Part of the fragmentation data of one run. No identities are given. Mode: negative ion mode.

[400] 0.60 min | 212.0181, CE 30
92.0493[29%],134.0268[5%],136.0425[21%],141.0003[30%],146.0965[45%],148.1121[100%],156.0114[19%],212.0149[6%]

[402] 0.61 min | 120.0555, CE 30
93.1632[5%],98.1958[5%],120.0555[100%]

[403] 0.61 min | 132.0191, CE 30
77.0132[100%],77.2776[22%],91.0291[42%]

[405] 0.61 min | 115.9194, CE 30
89.0131[66%],99.9246[27%],115.9195[100%]

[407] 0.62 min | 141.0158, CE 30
84.0731[49%],90.5987[56%],108.3345[53%],141.0195[100%]

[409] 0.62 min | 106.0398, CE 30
80.9604[2%],90.0087[3%],106.0398[100%]

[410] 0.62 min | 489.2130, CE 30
72.3136[3%],105.0703[3%],149.0597[100%],153.8944[3%],216.4727[4%]

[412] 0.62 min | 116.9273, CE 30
90.0084[1%],99.9245[22%],116.9272[100%]

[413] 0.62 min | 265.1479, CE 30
96.9590[26%],191.9150[2%],207.1382[17%],265.1485[100%]

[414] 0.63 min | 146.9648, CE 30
80.7590[99%],123.9018[100%]

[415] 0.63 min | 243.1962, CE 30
78.4653[3%],103.3695[3%],220.7188[4%],243.1965[100%]

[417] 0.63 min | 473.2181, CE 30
70.7829[65%],102.7557[58%],111.6241[64%],128.7464[68%],220.1800[100%]

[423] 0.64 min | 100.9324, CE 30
71.5688[1%],91.6517[1%],100.9323[100%]

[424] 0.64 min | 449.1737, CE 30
73.0616[79%],131.1346[75%],202.9868[100%],302.0433[70%],343.0529[71%]

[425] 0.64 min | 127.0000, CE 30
73.6699[88%],85.0281[100%],91.1924[92%]

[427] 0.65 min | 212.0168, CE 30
92.0493[31%],136.0425[20%],141.0004[29%],146.0965[43%],148.1121[100%],156.0117[19%]

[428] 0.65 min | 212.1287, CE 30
92.0493[31%],136.0425[25%],141.0005[27%],146.0964[47%],148.1121[100%],156.0115[20%]

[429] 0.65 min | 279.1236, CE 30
71.0125[8%],79.0176[4%],85.0282[100%],87.0438[2%],96.9588[7%],97.0283[25%],115.0389[6%],133.0649[4%],163.0755[5%],183.0812[2%],191.0709[4%],213.7926[4%]

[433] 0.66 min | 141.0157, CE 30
77.6264[61%],81.2837[64%],97.4208[61%],120.5474[64%],132.3811[68%],141.0183[100%]

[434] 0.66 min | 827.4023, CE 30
71.0125[9%],85.0282[100%],87.0438[5%],97.0283[45%],101.0232[3%],115.0389[20%],127.0389[4%],133.0648[39%],145.0495[18%],163.0755[4%],189.0914[5%],191.0705[2%],219.1023[5%],279.1238[22%]

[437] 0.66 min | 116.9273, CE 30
99.9246[23%],116.9273[100%]

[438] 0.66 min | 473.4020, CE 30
95.0121[10%],114.7961[11%],198.5635[12%],213.3041[100%],373.2901[11%]

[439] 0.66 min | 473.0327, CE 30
80.2642[8%],110.4551[9%],120.2364[10%],144.6895[10%],213.3008[100%]

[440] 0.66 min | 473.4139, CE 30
70.6454[70%],128.1033[100%],131.0518[61%],137.0031[68%],186.6667[66%],220.7317[97%]

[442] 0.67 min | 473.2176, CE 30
111.9817[12%],171.3994[12%],213.6538[100%]

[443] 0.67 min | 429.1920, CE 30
121.0647[8%],149.0598[100%],429.1925[11%]

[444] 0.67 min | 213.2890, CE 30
92.0494[17%],93.0526[17%],136.0428[15%],137.0457[9%],141.0005[16%],142.0036[20%],146.0966[9%],147.1000[46%],148.1122[21%],149.1156[100%],156.0113[8%],157.0145[13%]

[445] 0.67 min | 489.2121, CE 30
70.9762[2%],75.0074[10%],105.0694[3%],126.8738[2%],149.0597[100%],185.2396[2%],323.1053[2%]

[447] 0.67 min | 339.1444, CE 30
88.0750[15%],115.0392[16%],174.9920[18%],188.9711[20%],214.1813[100%],271.2283[35%],292.9644[17%],321.2114[20%]

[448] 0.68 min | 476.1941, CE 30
119.0212[29%],119.9850[27%],131.0102[28%],149.0589[100%],150.0630[37%],180.9977[34%],270.8101[29%],311.1695[36%],312.1726[41%]

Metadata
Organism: Homo sapiens
Acquired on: Thermo Q Exactive HF hybrid Orbitrap
Method: reversed phase C18, negative mode
Mass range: lowmz
Material: iPSC-derived cardiomyocytes
Treatment: fatty acid supplementation
Time: 12 days
Genotype: HADHA mutant
Project: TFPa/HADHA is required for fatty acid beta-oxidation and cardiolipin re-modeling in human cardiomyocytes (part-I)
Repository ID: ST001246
